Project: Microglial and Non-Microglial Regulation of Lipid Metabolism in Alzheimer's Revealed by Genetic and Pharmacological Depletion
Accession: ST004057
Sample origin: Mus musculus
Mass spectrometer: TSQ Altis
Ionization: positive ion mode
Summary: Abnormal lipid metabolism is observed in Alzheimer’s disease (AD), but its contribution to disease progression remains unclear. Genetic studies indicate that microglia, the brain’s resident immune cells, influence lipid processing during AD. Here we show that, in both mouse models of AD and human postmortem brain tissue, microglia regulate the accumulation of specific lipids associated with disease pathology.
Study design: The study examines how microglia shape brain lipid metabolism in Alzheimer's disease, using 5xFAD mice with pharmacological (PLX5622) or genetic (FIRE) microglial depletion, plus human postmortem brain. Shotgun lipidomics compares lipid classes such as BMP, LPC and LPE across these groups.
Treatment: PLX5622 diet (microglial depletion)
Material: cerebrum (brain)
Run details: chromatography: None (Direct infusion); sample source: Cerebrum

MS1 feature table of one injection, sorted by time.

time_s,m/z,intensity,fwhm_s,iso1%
729,954.1,2.1e5,10,-
730,655.7,2.5e5,12,-
730,611.5,2.5e5,153,-
730,665.3,2.3e5,170,-
730,907.3,2.3e5,153,-
730,949.7,2.3e5,148,-
730,685.0,2.2e5,16,-
730,993.2,2.0e5,22,-
730,902.1,1.9e5,9,-
732,678.1,2.3e5,9,-
732,659.6,2.2e5,10,-
732,955.1,1.8e5,5,-
733,973.3,2.4e5,19,-
733,925.2,2.2e5,9,-
733,668.0,2.1e5,10,-
733,964.1,2.0e5,10,-
733,702.3,1.6e5,16,-
733,512.2,1.5e5,7,-
734,978.6,2.5e5,49,-
734,980.8,2.4e5,4,-
734,642.8,2.0e5,14,-
735,644.4,1.6e5,15,-
736,926.2,2.5e5,25,-
736,951.9,2.5e5,8,-
736,963.2,2.4e5,12,-
736,544.5,2.2e5,11,-
736,620.3,2.1e5,50,-
736,960.0,2.0e5,12,-
736,986.0,2.0e5,11,-
736,666.1,1.8e5,21,-
737,915.2,2.4e5,14,-
737,672.1,2.3e5,33,-
737,649.6,2.3e5,10,-
737,660.0,2.0e5,9,-
738,586.5,2.0e5,11,-
738,592.5,1.8e5,23,-
738,664.8,1.6e5,8,-
738,994.8,1.4e5,9,-
739,629.8,2.5e5,8,-
739,998.9,2.4e5,18,-
739,545.7,2.1e5,12,-
739,610.2,2.1e5,22,-
739,616.7,1.9e5,6,-
739,658.8,1.9e5,13,-
739,582.5,1.7e5,15,-
739,879.2,1.7e5,10,-
740,945.5,2.5e5,20,-
740,924.2,2.4e5,7,-
740,592.1,2.2e5,29,-
740,969.7,2.1e5,8,-
740,586.1,2.0e5,17,-
741,966.6,2.5e5,15,-
742,982.0,2.5e5,14,-
742,986.3,2.3e5,13,-
742,536.7,2.3e5,7,-
742,910.2,2.0e5,8,-
743,557.3,2.3e5,151,-
743,513.7,1.7e5,16,-
743,582.1,1.5e5,11,-
744,593.6,2.4e5,7,-
744,995.8,2.4e5,148,-
744,630.7,2.4e5,16,-
744,660.3,2.3e5,39,-
744,608.3,2.1e5,167,-
744,636.7,1.8e5,13,-
744,929.1,1.8e5,8,-
745,941.0,2.5e5,14,-
745,971.0,2.4e5,24,-
745,936.1,2.2e5,148,-
745,978.1,2.2e5,12,-
745,955.2,2.2e5,9,-
745,998.2,2.1e5,13,-
745,590.3,2.0e5,10,-
746,873.1,2.4e5,13,-
746,618.0,2.4e5,27,-
746,981.6,2.4e5,9,-
746,936.6,2.3e5,11,-
746,857.8,2.3e5,5,-
746,678.9,1.9e5,8,-
747,907.1,2.5e5,7,-
747,909.8,2.5e5,12,-
747,672.3,2.4e5,19,-
747,514.2,2.4e5,22,-
747,976.5,2.2e5,42,-
747,562.2,1.9e5,162,-
748,995.5,2.4e5,26,-
748,625.7,2.2e5,14,-
749,720.1,2.5e5,8,-
749,956.9,2.2e5,16,-
749,985.9,1.9e5,12,-
750,650.8,2.4e5,5,-
750,911.0,1.9e5,4,-
751,977.4,2.2e5,20,-
751,627.7,1.9e5,11,-
751,644.2,1.7e5,11,-
751,586.5,1.6e5,10,-
752,958.6,2.5e5,16,-
752,879.9,2.5e5,15,-
752,686.3,2.2e5,26,-
753,892.9,2.5e5,7,-
753,995.1,2.5e5,13,-
753,647.1,2.5e5,12,-
753,940.1,2.4e5,9,-
753,966.9,2.4e5,10,-
753,540.4,1.8e5,14,-
754,970.5,2.5e5,25,-
754,649.6,2.3e5,17,-
754,984.1,2.1e5,16,-
756,564.9,2.4e5,8,-
756,587.8,2.0e5,16,-
757,904.1,2.4e5,12,-
757,563.6,2.2e5,12,-
757,968.0,2.2e5,39,-
757,996.3,2.1e5,11,-
757,665.6,2.0e5,13,-
757,891.3,1.7e5,10,-
758,936.8,2.5e5,5,-
758,557.0,2.4e5,19,-
758,928.0,2.4e5,16,-
758,869.1,2.3e5,9,-
759,928.5,2.5e5,21,-
759,655.1,2.4e5,9,-
759,929.9,2.4e5,18,-
759,571.7,1.5e5,9,-
760,617.6,2.5e5,13,-
760,605.0,2.3e5,10,-
760,563.0,1.7e5,9,-
761,991.2,2.4e5,26,-
761,543.5,2.3e5,18,-
761,627.7,2.3e5,7,-
761,943.2,1.9e5,7,-
762,512.3,1.9e5,31,-
762,592.5,1.8e5,16,-
763,962.0,2.5e5,21,-
763,576.4,2.0e5,38,-
763,552.1,1.8e5,6,-
764,964.5,2.5e5,173,-
764,635.5,2.5e5,31,-
764,933.7,2.4e5,18,-
764,626.8,2.4e5,15,-
764,715.1,2.4e5,11,-
764,910.2,2.3e5,12,-
764,600.7,2.3e5,10,-
764,616.6,2.1e5,25,-
764,598.0,1.7e5,8,-
766,555.9,2.0e5,17,-
767,647.8,2.4e5,12,-
767,540.3,1.8e5,8,-
768,990.1,2.1e5,14,-
768,989.2,2.1e5,10,-
768,974.1,1.7e5,9,-
768,666.7,1.6e5,11,-
769,513.8,1.8e5,10,-
770,878.1,2.5e5,7,-
770,920.1,2.5e5,15,-
770,641.1,2.4e5,9,-
770,560.8,2.2e5,20,-
770,713.8,2.0e5,8,-
770,662.1,1.8e5,5,-
771,992.4,2.5e5,17,-
771,945.1,2.4e5,28,-
771,971.8,2.3e5,8,-
772,968.9,2.3e5,9,-
772,557.0,1.9e5,7,-
772,952.1,1.8e5,4,-
773,998.5,2.4e5,29,-
774,545.7,2.2e5,6,-
774,575.9,2.1e5,7,-
775,988.6,2.3e5,11,-
